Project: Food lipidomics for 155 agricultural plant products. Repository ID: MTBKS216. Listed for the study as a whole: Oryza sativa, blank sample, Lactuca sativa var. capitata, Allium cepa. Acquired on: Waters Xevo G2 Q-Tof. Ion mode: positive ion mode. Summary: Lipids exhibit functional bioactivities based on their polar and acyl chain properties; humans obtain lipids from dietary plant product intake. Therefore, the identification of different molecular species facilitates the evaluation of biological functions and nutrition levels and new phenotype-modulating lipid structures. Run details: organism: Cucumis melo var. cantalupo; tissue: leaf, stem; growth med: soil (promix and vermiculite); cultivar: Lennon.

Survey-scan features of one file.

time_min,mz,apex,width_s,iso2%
10.59,1021.924,4.0e2,2,-
10.59,188.958,1.3e3,3,-
10.59,937.893,5.3e2,2,-
10.59,716.532,3.4e2,3,-
10.60,147.932,1.2e3,8,-
10.60,1019.938,4.0e2,3,-
10.60,894.550,4.5e2,2,-
10.60,850.837,4.1e2,3,-
10.61,1219.020,5.0e2,4,-
10.61,137.107,4.0e2,3,-
10.61,167.039,3.9e2,2,-
10.61,673.480,3.7e2,3,-
10.62,392.293,6.5e2,2,-
10.62,129.103,4.6e2,7,-
10.62,1125.051,3.6e2,2,-
10.63,688.493,6.6e2,1,-
10.63,151.123,6.6e2,7,-
10.63,986.890,5.1e2,4,-
10.63,873.572,3.3e2,1,-
10.63,922.863,5.1e2,2,-
10.63,756.571,4.0e2,7,-
10.63,756.540,3.9e2,4,-
10.64,980.908,5.9e2,2,-
10.64,1126.062,5.2e2,2,-
10.64,1056.787,3.8e2,2,-
10.64,111.088,3.8e2,2,-
10.64,689.495,7.0e2,2,-
10.64,199.171,5.8e2,2,-
10.64,170.155,3.8e2,4,-
10.64,1020.913,3.7e2,4,-
10.64,907.522,3.6e2,3,-
10.64,967.869,1.4e3,2,-
10.64,188.962,8.4e2,2,-
10.64,690.502,7.0e2,10,-
10.65,190.955,6.8e2,3,-
10.65,139.125,5.7e2,7,-
10.65,156.142,3.4e2,4,-
10.65,1056.306,3.2e2,1,-
10.65,968.901,1.4e3,5,-
10.65,710.480,5.4e2,2,-
10.65,986.920,4.7e2,2,-
10.65,537.441,4.5e2,3,-
10.65,712.507,3.4e2,2,-
10.66,1055.765,7.9e2,3,-
10.66,688.483,7.7e2,3,-
10.66,155.119,5.6e2,12,-
10.66,1058.768,4.4e2,2,-
10.66,1007.920,9.0e2,3,-
10.67,190.961,9.8e2,2,-
10.67,711.483,4.0e2,2,-
10.67,151.117,3.9e2,2,-
10.67,371.311,3.6e2,2,-
10.67,738.727,3.4e2,2,-
10.67,978.882,7.9e2,1,-
10.67,301.207,5.2e2,2,-
10.68,183.148,7.6e2,10,-
10.68,167.037,5.1e2,1,-
10.68,710.465,4.9e2,8,-
10.68,712.483,4.6e2,3,-
10.68,209.076,4.2e2,2,-
10.68,757.549,3.5e2,3,-
10.68,913.869,1.0e3,5,-
10.68,188.957,8.5e2,2,-
10.68,1007.934,5.1e2,3,-
10.68,410.381,6.1e2,4,-
10.68,427.377,5.4e2,3,-
10.69,536.441,5.2e2,11,-
10.69,129.107,4.1e2,2,-
10.69,279.155,3.7e2,3,-
10.70,689.482,5.7e2,7,-
10.70,954.905,3.8e2,4,-
10.70,912.880,1.3e3,5,-
10.70,871.567,1.0e3,13,-
10.70,129.103,4.6e2,3,-
10.70,142.126,3.8e2,4,-
10.70,710.474,3.2e2,2,-
10.71,147.932,1.1e3,10,-
10.71,912.848,9.1e2,5,-
10.71,894.529,6.0e2,7,-
10.71,936.886,5.9e2,3,-
10.71,714.493,5.7e2,4,-
10.71,872.585,5.4e2,2,-
10.71,139.121,4.6e2,2,-
10.71,392.289,4.6e2,4,-
10.71,756.544,4.0e2,4,-
10.72,907.511,6.2e2,1,-
10.72,167.033,5.0e2,2,-
10.72,207.162,4.1e2,3,-
10.72,156.137,3.4e2,3,-
10.72,721.749,7.4e2,1,-
10.72,914.858,3.6e2,3,-
10.73,409.386,1.4e3,8,-
10.73,1127.072,3.7e2,5,-
10.74,1128.057,7.1e2,3,-
10.74,894.518,5.9e2,2,-
10.75,936.894,5.8e2,6,-
10.75,537.428,4.9e2,1,-
10.75,893.562,4.8e2,3,-
10.75,139.122,6.1e2,2,-
10.75,158.150,4.7e2,3,-
10.75,155.122,4.1e2,2,-
10.75,720.753,4.0e2,2,-
10.76,720.759,6.3e2,2,-
10.76,392.285,4.2e2,2,-
10.76,1055.785,4.1e2,2,-
10.76,872.545,6.1e2,2,-
10.76,713.493,4.9e2,3,-
10.76,963.911,4.3e2,5,-
10.77,893.539,8.6e2,13,-
10.77,937.882,3.4e2,3,-
10.78,690.502,5.5e2,1,-
10.78,142.121,5.0e2,2,-
10.78,301.218,4.8e2,4,-
10.78,714.513,4.4e2,2,-
10.78,170.155,5.1e2,2,-
10.78,689.486,4.2e2,4,-
10.78,892.859,3.7e2,2,-
10.79,149.929,1.0e3,2,-
10.79,907.525,3.6e2,1,-
10.79,151.125,6.2e2,8,-
10.80,872.568,5.1e2,2,-
10.80,688.488,8.0e2,9,-
10.80,450.348,4.9e2,2,-
10.80,690.518,4.1e2,1,-
10.80,892.527,3.5e2,1,-
10.81,183.150,8.3e2,4,-
10.81,427.380,6.4e2,3,-
10.81,410.372,4.5e2,2,-
10.81,1039.959,3.9e2,2,-
10.82,190.958,7.9e2,5,-
10.82,149.933,1.2e3,20,-
10.82,690.501,6.3e2,3,-
10.82,689.505,4.1e2,1,-
10.82,167.037,4.1e2,5,-
10.83,156.138,4.1e2,2,-
10.83,151.128,3.6e2,2,-
10.83,714.503,3.5e2,1,-
10.83,749.712,3.5e2,2,-
10.83,710.476,4.4e2,4,-
10.83,156.141,3.8e2,5,-
10.83,914.884,4.2e2,3,-
10.84,139.124,8.0e2,10,-
10.84,129.105,6.6e2,3,-
10.84,537.439,5.5e2,4,-
10.84,712.463,5.3e2,2,-
10.84,251.184,4.3e2,5,-
10.84,118.088,3.5e2,2,-
10.84,183.154,5.3e2,2,-
10.85,871.587,8.6e2,2,-
10.85,114.089,6.8e2,3,-
10.86,128.108,1.0e3,15,-
10.86,410.387,9.6e2,5,-
10.86,916.893,3.3e2,2,-
10.86,920.900,3.2e2,3,-
10.87,715.501,6.7e2,2,-
10.87,188.960,9.6e2,15,-
10.87,427.371,5.6e2,2,-
10.87,951.907,4.9e2,2,-
10.87,301.220,4.6e2,3,-
10.88,756.513,4.3e2,2,-
10.88,766.731,4.0e2,3,-
10.89,183.150,9.3e2,8,-
10.89,450.362,4.6e2,3,-
10.89,1234.102,3.6e2,2,-
10.89,241.202,3.6e2,2,-
10.90,199.169,5.4e2,2,-
10.90,125.109,5.3e2,3,-
10.90,536.432,4.1e2,4,-
10.90,836.756,3.4e2,2,-
10.90,190.959,7.8e2,3,-
10.90,716.532,3.7e2,2,-
10.90,766.754,3.6e2,3,-
10.90,767.736,3.5e2,2,-
10.91,712.491,5.6e2,13,-
10.91,714.499,4.2e2,5,-
10.91,917.877,3.6e2,2,-
10.91,149.025,1.2e3,3,-
10.91,1072.975,5.1e2,2,-
10.91,125.105,6.0e2,2,-
10.91,235.169,3.5e2,2,-
10.92,118.088,4.7e2,2,-
10.92,688.482,7.3e2,6,-
10.92,1047.939,7.0e2,3,-
10.92,207.160,4.4e2,6,-
10.92,450.358,3.3e2,3,-
10.93,1086.975,1.2e3,6,-
10.93,758.556,3.4e2,7,-
10.93,155.120,6.5e2,2,-
10.93,142.123,4.7e2,3,-
10.93,878.856,3.8e2,2,-
10.94,894.550,3.8e2,2,-
10.94,950.891,3.7e2,3,-
10.94,156.113,3.5e2,2,-
10.94,988.947,3.3e2,1,-
10.94,905.866,4.3e2,1,-
10.95,151.121,8.0e2,2,-
10.95,988.898,6.7e2,2,-
10.95,872.558,4.7e2,4,-
10.95,156.138,4.4e2,5,-
10.95,1088.932,3.7e2,2,-
